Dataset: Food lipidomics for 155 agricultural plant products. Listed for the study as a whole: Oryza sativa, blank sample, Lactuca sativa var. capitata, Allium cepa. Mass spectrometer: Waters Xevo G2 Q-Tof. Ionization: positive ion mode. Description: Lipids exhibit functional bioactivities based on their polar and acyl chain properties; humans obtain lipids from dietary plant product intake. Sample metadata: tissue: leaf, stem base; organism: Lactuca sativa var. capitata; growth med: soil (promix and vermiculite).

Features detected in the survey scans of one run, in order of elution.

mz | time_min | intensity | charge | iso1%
871.569 | 11.57 | 1.2e3 | - | -
712.488 | 11.58 | 5.1e2 | - | -
536.429 | 11.58 | 3.7e2 | - | -
783.568 | 11.58 | 3.5e2 | - | -
691.509 | 11.59 | 4.3e2 | - | -
892.524 | 11.59 | 3.4e2 | - | -
409.386 | 11.59 | 3.1e2 | - | -
873.575 | 11.59 | 3.1e2 | - | -
695.437 | 11.59 | 3.8e2 | - | -
207.159 | 11.59 | 3.7e2 | - | -
715.521 | 11.59 | 3.6e2 | - | -
872.567 | 11.60 | 8.3e2 | - | -
149.936 | 11.60 | 4.8e2 | - | -
767.741 | 11.60 | 6.1e2 | - | -
149.028 | 11.60 | 4.9e2 | - | -
279.159 | 11.60 | 3.1e2 | - | -
575.501 | 11.61 | 2.9e2 | - | -
169.130 | 11.61 | 6.6e2 | - | -
383.361 | 11.61 | 4.0e2 | - | -
183.153 | 11.62 | 5.1e2 | - | -
139.118 | 11.62 | 3.2e2 | - | -
149.933 | 11.63 | 9.3e2 | - | -
111.090 | 11.64 | 3.3e2 | - | -
715.522 | 11.64 | 3.3e2 | - | -
118.089 | 11.64 | 3.2e2 | - | -
149.021 | 11.64 | 7.0e2 | - | -
171.148 | 11.64 | 3.2e2 | - | -
190.959 | 11.65 | 1.4e3 | - | -
695.467 | 11.65 | 5.5e2 | - | -
241.205 | 11.65 | 3.8e2 | - | -
170.129 | 11.65 | 9.9e2 | - | -
392.288 | 11.65 | 5.0e2 | - | -
758.591 | 11.65 | 3.7e2 | - | -
147.933 | 11.66 | 1.0e3 | - | -
427.373 | 11.66 | 3.6e2 | - | -
893.550 | 11.66 | 3.7e2 | - | -
190.954 | 11.67 | 8.6e2 | - | -
893.527 | 11.67 | 5.9e2 | - | -
575.498 | 11.67 | 4.0e2 | - | -
716.527 | 11.67 | 3.6e2 | - | -
688.488 | 11.67 | 5.4e2 | - | -
691.509 | 11.67 | 4.3e2 | - | -
873.563 | 11.67 | 3.3e2 | - | -
169.135 | 11.68 | 9.0e2 | - | -
338.343 | 11.68 | 3.9e2 | - | -
871.569 | 11.68 | 1.2e3 | - | -
169.124 | 11.68 | 3.6e2 | - | -
690.515 | 11.69 | 6.4e2 | - | -
111.093 | 11.69 | 4.2e2 | - | -
190.964 | 11.69 | 3.4e2 | - | -
758.562 | 11.69 | 4.4e2 | - | -
241.196 | 11.69 | 3.5e2 | - | -
118.085 | 11.70 | 3.3e2 | - | -
691.497 | 11.70 | 3.3e2 | - | -
167.036 | 11.70 | 3.0e2 | - | -
190.960 | 11.70 | 9.2e2 | - | -
893.546 | 11.71 | 5.7e2 | 1 | 52
712.476 | 11.71 | 5.1e2 | - | -
129.105 | 11.71 | 3.6e2 | - | -
714.506 | 11.71 | 7.1e2 | - | -
147.935 | 11.72 | 7.4e2 | - | -
536.436 | 11.72 | 4.3e2 | - | -
183.151 | 11.72 | 3.0e2 | - | -
190.957 | 11.73 | 5.9e2 | - | -
690.497 | 11.73 | 7.2e2 | - | -
872.582 | 11.73 | 5.9e2 | - | -
169.132 | 11.74 | 4.3e2 | - | -
199.165 | 11.74 | 7.5e2 | - | -
576.502 | 11.74 | 5.2e2 | - | -
894.539 | 11.74 | 3.5e2 | - | -
691.506 | 11.76 | 3.1e2 | - | -
147.931 | 11.77 | 7.9e2 | - | -
241.203 | 11.77 | 3.1e2 | - | -
391.283 | 11.77 | 1.5e3 | - | -
149.932 | 11.78 | 8.4e2 | - | -
758.581 | 11.78 | 3.7e2 | - | -
894.553 | 11.78 | 2.9e2 | - | -
190.958 | 11.78 | 8.1e2 | - | -
1388.294 | 11.78 | 2.9e2 | - | -
169.135 | 11.79 | 6.3e2 | - | -
131.108 | 11.79 | 3.2e2 | - | -
714.504 | 11.79 | 8.7e2 | - | -
873.589 | 11.79 | 3.3e2 | - | -
338.348 | 11.80 | 5.8e2 | - | -
147.933 | 11.80 | 7.8e2 | - | -
690.495 | 11.80 | 7.7e2 | - | -
188.961 | 11.80 | 5.2e2 | - | -
695.447 | 11.80 | 4.9e2 | - | -
758.555 | 11.80 | 4.5e2 | - | -
118.089 | 11.80 | 3.3e2 | - | -
690.503 | 11.81 | 7.3e2 | - | -
167.033 | 11.81 | 5.7e2 | - | -
125.106 | 11.81 | 3.8e2 | - | -
783.571 | 11.81 | 3.7e2 | - | -
716.505 | 11.81 | 2.9e2 | - | -
149.024 | 11.82 | 9.8e2 | - | -
170.128 | 11.82 | 8.4e2 | - | -
968.949 | 11.82 | 3.4e2 | - | -
129.105 | 11.82 | 4.9e2 | - | -
693.444 | 11.83 | 3.7e2 | - | -
893.546 | 11.83 | 6.7e2 | - | -
171.150 | 11.83 | 4.9e2 | - | -
392.288 | 11.84 | 6.8e2 | - | -
111.092 | 11.84 | 5.0e2 | - | -
536.435 | 11.85 | 4.3e2 | - | -
139.126 | 11.85 | 3.7e2 | - | -
690.514 | 11.85 | 7.1e2 | - | -
894.509 | 11.85 | 3.1e2 | - | -
714.512 | 11.86 | 8.5e2 | - | -
167.035 | 11.86 | 6.1e2 | - | -
279.161 | 11.86 | 5.6e2 | - | -
151.125 | 11.86 | 3.2e2 | - | -
872.591 | 11.86 | 4.4e2 | - | -
241.205 | 11.86 | 8.5e2 | - | -
169.134 | 11.86 | 4.9e2 | - | -
111.096 | 11.86 | 3.0e2 | - | -
139.121 | 11.87 | 3.6e2 | - | -
130.049 | 11.87 | 3.3e2 | - | -
780.546 | 11.87 | 3.1e2 | - | -
872.560 | 11.88 | 7.6e2 | - | -
129.101 | 11.88 | 4.9e2 | - | -
149.931 | 11.89 | 1.0e3 | - | -
171.150 | 11.89 | 4.7e2 | - | -
392.279 | 11.89 | 3.9e2 | - | -
895.541 | 11.89 | 3.6e2 | - | -
688.480 | 11.89 | 3.1e2 | - | -
871.574 | 11.89 | 1.0e3 | - | -
427.388 | 11.89 | 3.2e2 | - | -
155.117 | 11.89 | 3.1e2 | - | -
118.087 | 11.90 | 6.3e2 | - | -
691.507 | 11.90 | 3.5e2 | - | -
129.104 | 11.91 | 4.2e2 | - | -
392.294 | 11.91 | 3.9e2 | - | -
695.449 | 11.91 | 3.2e2 | - | -
183.149 | 11.92 | 5.0e2 | - | -
575.496 | 11.92 | 5.5e2 | - | -
207.160 | 11.92 | 4.0e2 | - | -
712.488 | 11.94 | 6.0e2 | - | -
697.466 | 11.94 | 4.0e2 | - | -
171.140 | 11.95 | 3.3e2 | - | -
118.087 | 11.95 | 4.6e2 | - | -
695.471 | 11.95 | 4.1e2 | - | -
111.093 | 11.95 | 3.5e2 | - | -
171.151 | 11.95 | 3.3e2 | - | -
969.929 | 11.96 | 3.5e2 | - | -
714.510 | 11.96 | 7.7e2 | - | -
151.122 | 11.96 | 3.3e2 | - | -
536.434 | 11.97 | 9.6e2 | - | -
714.500 | 11.97 | 9.0e2 | - | -
872.574 | 11.97 | 8.8e2 | 1 | 38
169.134 | 11.98 | 7.8e2 | - | -
871.543 | 11.98 | 4.2e2 | - | -
948.913 | 11.98 | 4.0e2 | - | -
129.100 | 11.98 | 3.1e2 | - | -
167.034 | 11.98 | 3.2e2 | - | -
427.375 | 11.99 | 3.3e2 | - | -
111.091 | 12.00 | 3.3e2 | - | -
171.151 | 12.00 | 3.2e2 | - | -
716.512 | 12.00 | 3.8e2 | - | -
758.547 | 12.01 | 4.3e2 | - | -
872.589 | 12.01 | 7.2e2 | - | -
149.023 | 12.01 | 6.7e2 | - | -
128.107 | 12.01 | 3.6e2 | - | -
714.488 | 12.02 | 6.3e2 | - | -
716.523 | 12.02 | 3.5e2 | 1 | 37
279.158 | 12.03 | 3.7e2 | - | -
712.488 | 12.03 | 6.6e2 | - | -
188.959 | 12.04 | 9.5e2 | - | -
129.103 | 12.05 | 4.1e2 | - | -
155.120 | 12.05 | 3.2e2 | - | -
894.538 | 12.06 | 3.8e2 | - | -
149.932 | 12.06 | 1.3e3 | - | -
170.129 | 12.06 | 1.1e3 | - | -
688.490 | 12.06 | 4.0e2 | - | -
171.153 | 12.06 | 3.4e2 | - | -
167.034 | 12.06 | 3.3e2 | - | -
690.519 | 12.07 | 7.5e2 | - | -
279.159 | 12.07 | 5.8e2 | - | -
125.110 | 12.07 | 3.7e2 | - | -
111.093 | 12.07 | 3.1e2 | - | -
338.343 | 12.07 | 3.0e2 | - | -
989.930 | 12.08 | 4.2e2 | - | -
780.552 | 12.08 | 3.1e2 | - | -
715.487 | 12.08 | 3.1e2 | - | -
169.136 | 12.08 | 6.1e2 | - | -
948.930 | 12.08 | 3.1e2 | - | -
149.935 | 12.09 | 8.7e2 | - | -
893.538 | 12.09 | 4.5e2 | - | -
691.513 | 12.10 | 4.0e2 | - | -
536.436 | 12.10 | 3.8e2 | - | -
872.600 | 12.10 | 5.7e2 | - | -
949.928 | 12.10 | 4.1e2 | - | -
188.961 | 12.11 | 6.1e2 | - | -
948.908 | 12.11 | 6.0e2 | - | -
392.292 | 12.11 | 5.9e2 | - | -
782.567 | 12.11 | 3.2e2 | - | -
690.494 | 12.11 | 7.3e2 | - | -
1318.170 | 12.11 | 3.5e2 | 1 | 24
170.131 | 12.12 | 9.3e2 | - | -
410.383 | 12.12 | 4.3e2 | - | -
780.561 | 12.13 | 4.0e2 | - | -
714.494 | 12.13 | 5.2e2 | - | -
948.939 | 12.13 | 4.9e2 | - | -
111.087 | 12.14 | 8.0e2 | - | -
199.170 | 12.14 | 3.8e2 | - | -
167.031 | 12.14 | 3.2e2 | - | -
714.515 | 12.14 | 7.0e2 | - | -
782.566 | 12.14 | 4.5e2 | - | -
948.892 | 12.15 | 7.1e2 | - | -
695.472 | 12.15 | 5.0e2 | - | -
149.020 | 12.15 | 7.0e2 | - | -
691.504 | 12.15 | 4.4e2 | - | -
1317.184 | 12.15 | 3.7e2 | - | -
409.384 | 12.15 | 5.3e2 | - | -
918.915 | 12.16 | 4.1e2 | - | -
949.915 | 12.16 | 5.2e2 | 1 | 42
149.030 | 12.16 | 4.0e2 | - | -
872.579 | 12.17 | 8.3e2 | - | -
715.512 | 12.17 | 4.0e2 | - | -
111.093 | 12.17 | 3.2e2 | - | -
183.144 | 12.17 | 4.6e2 | - | -
171.148 | 12.17 | 3.5e2 | - | -
523.508 | 12.18 | 4.6e2 | 1 | 43
114.093 | 12.18 | 2.9e2 | - | -
190.959 | 12.19 | 8.3e2 | - | -
409.387 | 12.19 | 5.3e2 | - | -
713.502 | 12.19 | 4.9e2 | - | -
241.202 | 12.19 | 4.3e2 | - | -
139.125 | 12.19 | 3.5e2 | - | -
188.959 | 12.19 | 8.8e2 | - | -
129.107 | 12.19 | 5.3e2 | - | -
392.286 | 12.19 | 4.2e2 | - | -
171.152 | 12.20 | 3.7e2 | - | -
147.932 | 12.20 | 1.2e3 | - | -
712.495 | 12.20 | 6.9e2 | - | -
758.560 | 12.20 | 4.6e2 | 1 | 50
111.090 | 12.20 | 3.8e2 | - | -
139.122 | 12.20 | 3.3e2 | - | -
716.514 | 12.21 | 4.6e2 | - | -
715.528 | 12.21 | 3.5e2 | - | -
695.458 | 12.21 | 3.3e2 | - | -
717.452 | 12.21 | 4.2e2 | - | -
1318.215 | 12.21 | 3.7e2 | - | -
190.953 | 12.22 | 6.7e2 | - | -
169.131 | 12.22 | 5.4e2 | - | -
1366.298 | 12.22 | 3.0e2 | - | -
714.509 | 12.22 | 6.8e2 | - | -
894.559 | 12.22 | 3.0e2 | - | -
128.107 | 12.23 | 3.8e2 | - | -
151.124 | 12.23 | 3.3e2 | - | -
893.542 | 12.23 | 3.1e2 | - | -
129.105 | 12.24 | 4.1e2 | - | -
948.909 | 12.24 | 7.9e2 | - | -
409.380 | 12.24 | 6.7e2 | - | -
171.148 | 12.24 | 3.5e2 | - | -
892.541 | 12.25 | 7.8e2 | - | -
279.153 | 12.25 | 4.1e2 | - | -
907.494 | 12.25 | 4.8e2 | - | -
536.446 | 12.26 | 5.1e2 | - | -
392.285 | 12.26 | 5.7e2 | - | -
894.531 | 12.26 | 4.7e2 | - | -
949.897 | 12.26 | 3.4e2 | - | -
714.500 | 12.27 | 7.2e2 | - | -
872.568 | 12.27 | 6.6e2 | - | -
171.102 | 12.27 | 4.4e2 | - | -
1317.208 | 12.27 | 4.0e2 | - | -
536.434 | 12.27 | 3.9e2 | - | -
128.102 | 12.27 | 3.3e2 | - | -
758.565 | 12.27 | 3.2e2 | - | -
714.485 | 12.28 | 6.7e2 | - | -
688.502 | 12.28 | 3.2e2 | - | -
279.159 | 12.29 | 4.2e2 | - | -
690.506 | 12.29 | 8.9e2 | - | -
125.106 | 12.29 | 5.2e2 | - | -
715.502 | 12.29 | 4.1e2 | - | -
241.197 | 12.29 | 3.2e2 | - | -
695.460 | 12.30 | 4.0e2 | - | -
713.491 | 12.30 | 3.2e2 | - | -
873.577 | 12.30 | 6.4e2 | - | -
169.129 | 12.31 | 5.9e2 | - | -
118.087 | 12.31 | 5.7e2 | - | -
171.151 | 12.31 | 4.0e2 | - | -
111.092 | 12.31 | 3.1e2 | - | -
871.575 | 12.31 | 1.2e3 | - | -
188.959 | 12.31 | 9.2e2 | - | -
167.033 | 12.31 | 4.7e2 | - | -
391.284 | 12.32 | 1.4e3 | - | -
893.521 | 12.32 | 3.9e2 | - | -
892.539 | 12.32 | 3.2e2 | 1 | 82
872.572 | 12.33 | 8.5e2 | - | -
155.118 | 12.33 | 3.0e2 | - | -
1365.305 | 12.33 | 3.8e2 | - | -
536.440 | 12.33 | 3.5e2 | - | -
392.286 | 12.33 | 3.0e2 | - | -
338.343 | 12.34 | 3.1e2 | - | -
409.379 | 12.34 | 3.0e2 | - | -
170.130 | 12.35 | 1.3e3 | - | -
190.957 | 12.35 | 7.7e2 | - | -
719.466 | 12.35 | 4.9e2 | - | -
714.509 | 12.37 | 9.0e2 | - | -
171.135 | 12.37 | 5.8e2 | - | -
139.041 | 12.37 | 3.7e2 | - | -
241.199 | 12.37 | 3.2e2 | - | -
690.510 | 12.37 | 6.7e2 | - | -
784.572 | 12.37 | 4.9e2 | - | -
712.488 | 12.40 | 3.8e2 | - | -
894.551 | 12.40 | 3.7e2 | - | -
695.457 | 12.40 | 3.7e2 | - | -
536.431 | 12.40 | 3.7e2 | - | -
873.584 | 12.40 | 3.6e2 | - | -
690.516 | 12.41 | 6.7e2 | - | -
169.137 | 12.41 | 5.4e2 | - | -
716.518 | 12.41 | 3.4e2 | - | -
871.603 | 12.41 | 3.2e2 | - | -
690.489 | 12.42 | 6.7e2 | 1 | 34
183.149 | 12.42 | 3.4e2 | - | -
129.104 | 12.42 | 5.2e2 | - | -
118.088 | 12.42 | 3.2e2 | - | -
114.093 | 12.43 | 3.7e2 | - | -
392.288 | 12.43 | 2.9e2 | - | -
715.509 | 12.44 | 4.0e2 | - | -
279.163 | 12.44 | 3.9e2 | - | -
149.024 | 12.44 | 8.9e2 | - | -
712.479 | 12.45 | 3.7e2 | - | -
139.126 | 12.45 | 3.1e2 | - | -
155.118 | 12.45 | 3.0e2 | - | -
128.110 | 12.46 | 3.8e2 | - | -
114.091 | 12.46 | 3.6e2 | - | -
190.959 | 12.46 | 1.0e3 | - | -
392.292 | 12.47 | 3.6e2 | - | -
111.092 | 12.47 | 4.4e2 | - | -
169.133 | 12.47 | 7.0e2 | - | -
894.552 | 12.47 | 5.6e2 | - | -
872.587 | 12.47 | 4.3e2 | - | -
536.450 | 12.47 | 3.3e2 | - | -
279.155 | 12.47 | 2.9e2 | - | -
690.499 | 12.48 | 6.2e2 | 1 | 49
167.035 | 12.49 | 4.0e2 | - | -
712.495 | 12.49 | 3.7e2 | - | -
536.428 | 12.50 | 3.9e2 | - | -
241.203 | 12.50 | 6.5e2 | - | -
688.487 | 12.50 | 3.7e2 | - | -
697.461 | 12.50 | 3.4e2 | - | -
695.473 | 12.51 | 3.1e2 | - | -
873.573 | 12.51 | 8.3e2 | - | -
279.159 | 12.51 | 4.5e2 | - | -
125.105 | 12.51 | 3.3e2 | - | -
872.576 | 12.52 | 5.9e2 | - | -
125.111 | 12.52 | 3.1e2 | - | -
536.440 | 12.52 | 3.6e2 | - | -
697.488 | 12.53 | 3.4e2 | - | -
450.340 | 12.55 | 3.1e2 | - | -
188.957 | 12.55 | 8.3e2 | - | -
129.102 | 12.55 | 4.6e2 | - | -
151.125 | 12.55 | 3.2e2 | - | -
873.589 | 12.55 | 3.0e2 | - | -
719.470 | 12.55 | 3.2e2 | - | -
758.568 | 12.56 | 3.7e2 | - | -
169.139 | 12.57 | 3.1e2 | - | -
171.142 | 12.57 | 3.2e2 | - | -
712.492 | 12.58 | 7.9e2 | - | -
695.467 | 12.58 | 3.8e2 | 1 | 67
279.160 | 12.58 | 3.2e2 | - | -
691.502 | 12.58 | 3.1e2 | 1 | 50
714.509 | 12.58 | 9.5e2 | - | -
149.024 | 12.58 | 6.4e2 | - | -
111.091 | 12.58 | 4.7e2 | - | -
758.581 | 12.59 | 4.7e2 | - | -
872.560 | 12.59 | 4.0e2 | - | -
241.206 | 12.59 | 3.4e2 | - | -
688.493 | 12.60 | 3.6e2 | - | -
183.150 | 12.60 | 3.4e2 | - | -
782.579 | 12.60 | 3.0e2 | - | -
207.161 | 12.61 | 2.9e2 | - | -
169.136 | 12.61 | 5.2e2 | - | -
234.060 | 12.61 | 4.4e2 | - | -
118.086 | 12.61 | 4.3e2 | - | -
713.490 | 12.61 | 4.2e2 | - | -
715.526 | 12.61 | 3.7e2 | - | -
391.283 | 12.62 | 1.0e3 | - | -
111.095 | 12.62 | 4.7e2 | - | -
129.101 | 12.62 | 4.3e2 | - | -
167.035 | 12.63 | 4.5e2 | - | -
241.200 | 12.63 | 3.8e2 | - | -
673.483 | 12.63 | 3.7e2 | - | -
128.111 | 12.63 | 3.2e2 | - | -
714.516 | 12.64 | 7.7e2 | - | -
188.961 | 12.64 | 5.4e2 | - | -
391.299 | 12.64 | 4.8e2 | - | -
183.150 | 12.64 | 3.4e2 | - | -
716.525 | 12.64 | 4.3e2 | - | -
171.148 | 12.64 | 3.3e2 | - | -
871.560 | 12.65 | 4.0e2 | - | -
688.482 | 12.65 | 3.4e2 | - | -
690.494 | 12.66 | 8.9e2 | - | -
170.136 | 12.66 | 4.1e2 | - | -
893.539 | 12.66 | 3.2e2 | - | -
149.026 | 12.66 | 6.4e2 | - | -
139.122 | 12.67 | 4.3e2 | - | -
575.497 | 12.67 | 5.6e2 | - | -
